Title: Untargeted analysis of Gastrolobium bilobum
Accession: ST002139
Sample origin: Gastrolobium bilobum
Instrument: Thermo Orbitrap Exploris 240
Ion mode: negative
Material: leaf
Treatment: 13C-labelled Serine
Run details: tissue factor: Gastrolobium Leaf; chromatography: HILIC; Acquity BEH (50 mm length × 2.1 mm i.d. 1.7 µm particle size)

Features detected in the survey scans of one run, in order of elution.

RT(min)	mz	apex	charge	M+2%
1.26	437.1273	1.4e5	-	-
1.26	506.1878	1.3e5	-	-
1.26	171.9469	6.6e4	-	-
1.26	347.0734	6.2e4	-	-
1.26	349.8672	1.1e5	-	-
1.26	275.8797	6.6e4	-	-
1.26	376.8126	5.2e4	-	-
1.26	451.2017	4.9e4	-	-
1.26	180.8996	1.7e5	-	-
1.26	172.8679	9.4e4	-	-
1.26	153.9000	5.5e4	-	-
1.26	195.8553	5.3e4	-	-
1.27	386.8413	2.1e5	-	-
1.27	146.9234	8.6e4	-	-
1.27	335.8911	6.8e4	-	-
1.27	408.8229	5.4e4	-	-
1.27	250.0430	9.7e4	-	-
1.27	165.0226	7.7e4	-	-
1.27	159.8868	6.6e4	-	-
1.27	179.0384	1.5e5	-	-
1.27	326.8300	5.9e4	-	-
1.27	161.0820	1.1e5	-	-
1.27	323.1350	6.3e4	-	-
1.28	369.1402	3.6e5	1	-
1.28	227.0591	6.5e4	-	-
1.28	225.8973	5.3e4	-	-
1.28	359.1115	2.3e5	-	-
1.28	361.0585	5.2e4	-	-
1.28	271.9212	5.1e4	-	-
1.28	441.1614	3.3e5	1	-
1.28	363.8767	4.9e4	-	-
1.29	310.0611	5.0e5	1	-
1.29	410.0515	1.1e5	-	-
1.29	465.1443	5.9e4	-	-
1.29	246.1329	5.7e4	-	-
1.29	187.0595	5.4e4	-	-
1.29	360.0549	3.7e5	-	-
1.29	291.0358	1.4e5	-	-
1.29	361.0888	9.2e4	-	-
1.29	218.9444	7.6e4	-	-
1.29	311.9239	6.5e4	-	-
1.29	363.1563	6.4e4	-	-
1.29	327.0572	4.9e4	-	-
1.29	282.0386	5.8e5	1	33
1.29	120.0316	1.8e5	-	-
1.29	93.0206	1.5e5	-	-
1.29	216.9155	1.2e5	-	-
1.29	185.0067	9.6e4	-	-
1.30	206.9153	4.9e5	-	-
1.30	201.9970	1.6e5	-	-
1.30	273.0018	1.0e5	-	-
1.30	68.9959	7.4e4	-	-
1.30	178.8151	6.6e4	-	-
1.30	350.0730	4.4e5	-	-
1.30	257.9473	2.4e5	-	-
1.30	233.9359	2.1e5	-	-
1.30	269.9109	1.8e5	-	-
1.30	244.8891	1.4e5	-	-
1.30	199.9418	1.2e5	-	-
1.30	519.1718	1.1e5	1	-
1.30	237.9156	5.7e4	-	-
1.30	296.9304	8.3e4	-	-
1.30	308.0623	5.6e4	-	-
1.30	288.9653	4.2e5	1	-
1.30	301.0153	4.1e5	-	-
1.30	73.0295	3.6e5	-	-
1.30	362.8747	2.3e5	-	-
1.30	214.9177	1.5e5	-	-
1.30	388.8900	1.0e5	-	-
1.30	505.2292	8.4e4	-	-
1.30	172.9543	6.2e4	-	-
1.30	232.7639	5.0e4	-	-
1.31	310.9472	1.1e5	-	-
1.31	274.9496	1.1e5	-	-
1.31	433.2079	1.1e5	-	-
1.31	257.0280	2.3e5	-	-
1.31	533.1874	8.7e4	-	-
1.31	287.9574	6.8e4	-	-
1.31	351.0763	6.4e4	-	-
1.31	451.1370	5.2e4	-	-
1.31	234.7613	4.9e4	-	-
1.31	93.0078	4.5e5	-	-
1.31	478.1567	1.9e5	1	-
1.31	208.9123	1.8e5	-	-
1.31	231.0122	1.3e5	-	-
1.31	235.9185	1.2e5	-	-
1.31	190.0074	6.3e4	-	-
1.31	326.9211	6.1e4	-	-
1.31	297.0464	3.6e5	-	-
1.31	192.8996	1.6e5	-	-
1.31	279.8579	1.6e5	-	-
1.31	461.1665	1.4e5	-	-
1.31	284.9316	9.2e4	-	-
1.31	261.9418	6.6e4	-	-
1.31	228.8764	5.0e4	-	-
1.32	89.0244	5.4e5	-	-
1.32	59.0138	4.7e5	-	-
1.32	277.8609	1.7e5	-	-
1.32	243.8813	1.2e5	-	-
1.32	271.9081	5.2e4	-	-
1.32	261.8924	2.2e5	-	-
1.32	242.8921	2.0e5	-	-
1.32	241.8843	1.7e5	-	-
1.32	301.8633	6.3e4	-	-
1.32	194.8966	4.8e4	-	-
1.32	257.8192	4.9e5	-	-
1.32	255.8222	4.8e5	-	-
1.32	245.1296	4.1e5	1	-
1.32	186.0560	4.0e5	1	-
1.32	161.0092	2.1e5	-	-
1.32	259.8162	1.9e5	-	-
1.32	297.8691	1.6e5	-	-
1.32	197.8080	1.3e5	-	-
1.32	283.0308	1.3e5	-	-
1.32	195.8108	9.0e4	-	-
1.32	199.8050	7.9e4	-	-
1.32	229.8656	7.1e4	-	-
1.32	243.0121	5.8e4	-	-
1.32	295.0307	4.6e5	1	-
1.32	291.1351	3.6e5	1	-
1.32	263.8894	1.9e5	-	-
1.32	299.8661	1.3e5	-	-
1.32	227.8685	9.2e4	-	-
1.32	243.9317	6.0e4	-	-
1.32	71.0138	5.9e4	-	-
1.32	258.8189	5.8e4	-	-
1.32	298.0498	5.2e4	-	-
1.32	321.9036	5.0e4	-	-
1.33	227.0606	5.8e4	-	-
1.33	288.9290	5.7e4	-	-
1.33	177.0629	7.9e4	-	-
1.33	68.0142	7.9e4	-	-
1.33	316.7391	7.7e4	-	-
1.33	242.0154	4.7e5	-	-
1.33	224.0048	2.4e5	-	-
1.33	214.9964	1.6e5	-	-
1.33	185.9261	9.9e4	-	-
1.33	252.0725	7.9e4	-	-
1.33	547.2031	6.9e4	-	-
1.33	370.0993	6.9e4	-	-
1.33	189.0768	3.4e5	1	-
1.33	366.8573	1.0e5	-	-
1.33	168.8363	7.2e4	-	-
1.34	475.1822	4.9e5	1	-
1.34	492.1724	3.6e5	1	-
1.34	427.1611	2.0e5	1	-
1.34	314.1094	1.4e5	-	-
1.34	297.1192	1.2e5	-	-
1.34	216.9935	6.8e4	-	-
1.34	337.8434	6.3e4	-	-
1.34	136.8631	4.5e5	-	-
1.34	159.0299	2.1e5	-	-
1.34	202.9286	1.6e5	-	-
1.34	341.8353	1.5e5	-	-
1.34	161.8425	6.0e4	-	-
1.34	185.9473	5.1e4	-	-
1.34	275.0020	4.9e4	-	-
1.34	293.0128	1.5e5	-	-
1.34	224.8035	8.7e4	-	-
1.34	185.8657	2.6e5	-	-
1.34	142.9986	1.2e5	-	-
1.34	188.8615	1.1e5	-	-
1.34	348.8592	9.0e4	-	-
1.34	226.8013	6.3e4	-	-
1.34	265.8772	5.0e4	-	-
1.35	437.1220	2.4e5	1	29
1.35	245.9842	1.4e5	-	-
1.35	138.8602	8.8e4	-	-
1.35	311.1347	5.1e4	-	-
1.35	447.1510	4.9e5	1	-
1.35	146.9660	2.0e5	-	-
1.35	170.8333	1.3e5	-	-
1.35	258.9159	1.2e5	-	-
1.35	243.8993	7.9e4	-	-
1.35	376.8125	7.8e4	-	-
1.35	197.8522	7.3e4	-	-
1.35	307.8561	5.8e4	-	-
1.35	141.8681	1.8e5	-	-
1.35	340.8371	1.2e5	-	-
1.35	143.8652	1.2e5	-	-
1.35	151.0262	9.6e4	-	-
1.35	205.9941	9.0e4	-	-
1.35	166.8332	8.1e4	-	-
1.35	159.8787	7.1e4	-	-
1.35	176.8174	5.0e4	-	-
1.35	191.8551	4.7e5	-	-
1.35	87.0087	3.5e5	-	-
1.35	214.0218	7.7e4	-	-
1.35	515.1384	5.7e4	-	-
1.36	199.8868	1.2e5	-	-
1.36	158.8467	1.1e5	-	-
1.36	68.9958	7.9e4	-	-
1.36	497.1677	7.3e4	-	-
1.36	172.8305	6.2e4	-	-
1.36	482.7894	5.2e4	-	-
1.36	183.8483	5.4e4	-	-
1.36	197.8898	4.3e5	-	-
1.36	326.8302	7.3e4	-	-
1.36	215.8685	6.3e4	-	-
1.36	364.8727	6.2e4	-	-
1.36	335.8621	5.4e4	-	-
1.36	386.8413	2.4e5	-	-
1.36	341.0848	2.3e5	1	-
1.36	207.9187	1.8e5	-	-
1.36	224.9087	1.7e5	-	-
1.36	153.9000	8.3e4	-	-
1.36	219.8455	6.6e4	-	-
1.36	338.8594	6.3e4	-	-
1.36	268.9197	5.3e4	-	-
1.36	79.0176	5.0e4	-	-
1.37	170.8708	3.0e5	-	-
1.37	172.8679	2.3e5	-	-
1.37	265.8510	9.6e4	-	-
1.37	267.8479	7.3e4	-	-
1.37	248.0800	3.2e5	2	-
1.37	306.0161	1.0e5	-	-
1.37	126.8810	9.7e4	-	-
1.37	88.0120	8.7e4	-	-
1.37	266.9195	7.8e4	-	-
1.37	283.0086	5.9e4	-	-
1.37	128.8781	5.5e4	-	-
1.37	212.8812	2.6e5	-	-
1.37	232.9389	2.5e5	-	-
1.37	90.0188	2.4e5	-	-
1.37	239.9018	1.9e5	1	-
1.37	267.0350	1.2e5	-	-
1.37	274.9497	5.2e4	-	-
1.37	279.0358	5.2e5	1	-
1.37	222.9102	1.4e5	-	-
1.37	282.0458	1.1e5	-	-
1.37	261.0253	1.0e5	-	-
1.37	249.9293	1.0e5	-	-
1.37	186.9339	7.6e4	-	-
1.38	271.0047	1.8e5	-	-
1.38	349.8673	1.5e5	-	-
1.38	441.1977	8.2e4	-	-
1.38	248.0629	1.4e5	-	-
1.38	465.1533	1.1e5	-	-
1.38	68.0016	9.8e4	-	-
1.38	210.0408	9.5e4	-	-
1.38	344.9787	8.9e4	-	-
1.38	241.0721	7.1e4	-	-
1.38	203.9369	6.2e4	-	-
1.38	112.0152	5.4e4	-	-
1.38	353.0542	6.9e4	-	-
1.38	240.8709	4.9e4	-	-
1.38	88.0122	9.8e4	-	-
1.38	271.9213	8.9e4	-	-
1.38	331.9325	7.5e4	-	-
1.38	527.0438	5.1e4	-	-
1.39	114.0309	5.1e5	-	-
1.39	353.0367	1.2e5	-	-
1.39	175.0613	4.9e4	-	-
1.39	285.9086	2.8e5	-	-
1.39	225.8973	1.9e5	-	-
1.39	337.0627	1.4e5	-	-
1.39	160.0469	9.7e4	-	-
1.39	161.0501	9.0e4	-	-
1.39	145.9309	6.0e4	-	-
1.39	297.9647	5.8e4	-	-
1.39	273.9183	5.5e4	-	-
1.39	297.0845	5.1e4	-	-
1.39	495.1066	5.0e4	-	-
1.39	321.0265	1.8e5	-	-
1.39	281.9500	1.8e5	-	-
1.39	321.9038	9.1e4	-	-
1.39	415.0055	8.2e4	-	-
1.39	174.9262	5.6e4	-	-
1.39	258.9617	5.5e4	-	-
1.39	317.8304	4.9e4	-	-
1.39	173.9262	4.1e5	-	-
1.39	256.9616	4.0e5	-	-
1.39	158.0339	3.9e5	-	-
1.39	473.1247	2.1e5	-	-
1.39	97.0043	2.0e5	-	-
1.39	275.8798	1.5e5	-	-
1.39	227.0582	7.6e4	-	-
1.39	227.8945	7.0e4	-	-
1.39	277.8766	6.7e4	-	-
1.39	315.8335	6.3e4	-	-
1.39	207.9311	6.0e4	-	-
1.39	261.0477	5.6e4	-	-
1.39	369.0002	5.5e4	-	-
1.40	129.9363	2.1e5	-	-
1.40	140.0102	1.9e5	-	-
1.40	229.8742	9.7e4	-	-
1.40	248.0800	2.7e5	-	-
1.40	302.9671	2.6e5	-	-
1.40	225.0242	4.7e5	-	-
1.40	351.0576	2.1e5	-	-
1.40	257.9136	8.0e4	-	-
1.40	240.9981	1.2e5	-	-
1.40	436.9874	6.5e4	-	-
1.41	116.9285	1.8e5	-	-
1.41	370.9543	1.3e5	-	-
1.41	256.9330	5.7e4	-	-
1.41	324.9492	5.1e4	-	-
1.41	254.9352	8.1e4	-	-
1.41	338.8594	7.5e4	-	-
1.41	144.9433	5.9e4	-	-
1.41	386.9286	5.8e4	-	-
1.41	336.8588	2.6e5	-	-
1.41	366.8572	8.6e4	-	-
1.41	242.0152	6.3e4	-	-
1.42	384.8462	5.1e4	-	-
1.42	341.8354	1.5e5	-	-
1.42	224.9088	1.1e5	-	-
1.42	326.8301	9.3e4	-	-
1.42	387.8426	5.9e4	-	-
1.42	186.8976	5.9e4	-	-
1.42	337.8436	5.3e4	-	-
1.42	180.8996	3.5e5	-	-
1.42	451.1377	3.5e5	1	31
1.42	224.8035	1.5e5	-	-
1.42	165.0768	1.3e5	-	-
1.42	203.0506	8.5e4	-	-
1.42	226.8012	8.1e4	-	-
1.42	350.0733	7.0e4	-	-
1.42	529.1537	6.2e4	-	-
1.42	253.0314	5.8e4	-	-
1.42	82.9718	5.2e4	-	-
1.42	194.9887	5.1e4	-	-
1.42	328.8279	5.0e4	-	-
1.42	197.8898	3.4e5	-	-
1.42	228.0726	1.1e5	-	-
1.42	429.1770	8.7e4	-	-
1.42	128.8781	7.4e4	-	-
1.42	364.8725	5.3e4	-	-
1.42	211.0824	1.5e5	-	-
1.42	68.9956	1.1e5	-	-
1.42	161.8425	7.7e4	-	-
1.42	289.0876	5.8e4	-	-
1.43	201.0535	2.3e5	-	-
1.43	287.0903	1.4e5	-	-
1.43	136.9098	9.6e4	-	-
1.43	157.8720	8.7e4	-	-
1.43	314.1094	2.6e5	-	-
1.43	158.8467	1.7e5	-	-
1.43	340.8369	1.5e5	-	-
1.43	199.8869	1.3e5	-	-
1.43	335.8911	1.2e5	-	-
1.43	325.8622	7.1e4	-	-
1.43	153.9000	6.7e4	-	-
1.43	307.8560	6.3e4	-	-
1.43	482.7893	6.0e4	-	-
1.43	279.0698	6.0e4	-	-
1.43	330.8071	5.6e4	-	-
1.43	172.8679	3.0e5	-	-
1.43	185.8657	2.3e5	-	-
1.43	297.1192	1.6e5	-	-
1.43	188.9331	1.3e5	-	-
1.43	166.8332	1.2e5	-	-
1.43	241.8990	1.2e5	-	-
1.43	439.1824	7.6e4	-	-
1.43	316.7392	5.4e4	-	-
1.43	191.8551	4.7e5	-	-
1.43	386.8412	3.4e5	-	-
1.43	216.8769	3.0e5	-	-
1.43	141.8681	1.7e5	-	-
1.43	207.9186	1.6e5	-	-
1.43	170.8333	1.4e5	-	-
1.43	421.1651	1.2e5	-	-
1.43	212.8847	8.4e4	-	-
1.43	172.8305	8.0e4	-	-
1.43	159.8787	7.3e4	-	-
1.43	404.8463	6.8e4	-	-
1.43	174.8650	6.7e4	-	-
1.43	388.8415	6.3e4	-	-
1.43	306.0580	5.3e4	-	-
1.43	138.9069	5.0e4	-	-
1.44	258.9159	2.2e5	-	-
1.44	245.9842	1.7e5	-	-
1.44	182.8967	1.2e5	-	-
1.44	143.8652	8.8e4	-	-
1.44	378.8101	5.8e4	-	-
1.44	129.9758	5.2e4	-	-
1.44	170.8708	4.3e5	-	-
1.44	155.8742	1.6e5	-	-
1.44	376.8126	1.2e5	-	-
1.44	408.8233	9.1e4	-	-
1.44	168.8363	8.1e4	-	-
1.44	263.0674	7.0e4	-	-
1.44	176.8174	5.2e4	-	-
1.44	146.9660	3.5e5	-	-
1.44	126.8810	1.4e5	-	-
1.44	342.8775	5.1e4	-	-
1.44	178.8153	5.0e4	-	-
1.44	326.9034	7.2e4	-	-
1.45	248.8871	5.7e4	-	-
1.45	255.0189	1.2e5	-	-
1.45	456.1720	5.7e4	-	-
1.46	688.1627	1.0e5	-	-
1.46	309.1194	4.9e4	-	-
1.46	345.0958	2.3e5	1	33
1.46	171.0663	2.2e5	-	-
1.46	423.1123	8.4e4	-	-
1.46	355.1247	1.7e5	-	-
1.46	69.2409	1.5e5	-	-
1.46	670.1702	7.0e4	-	-
1.46	147.0663	1.3e5	-	-
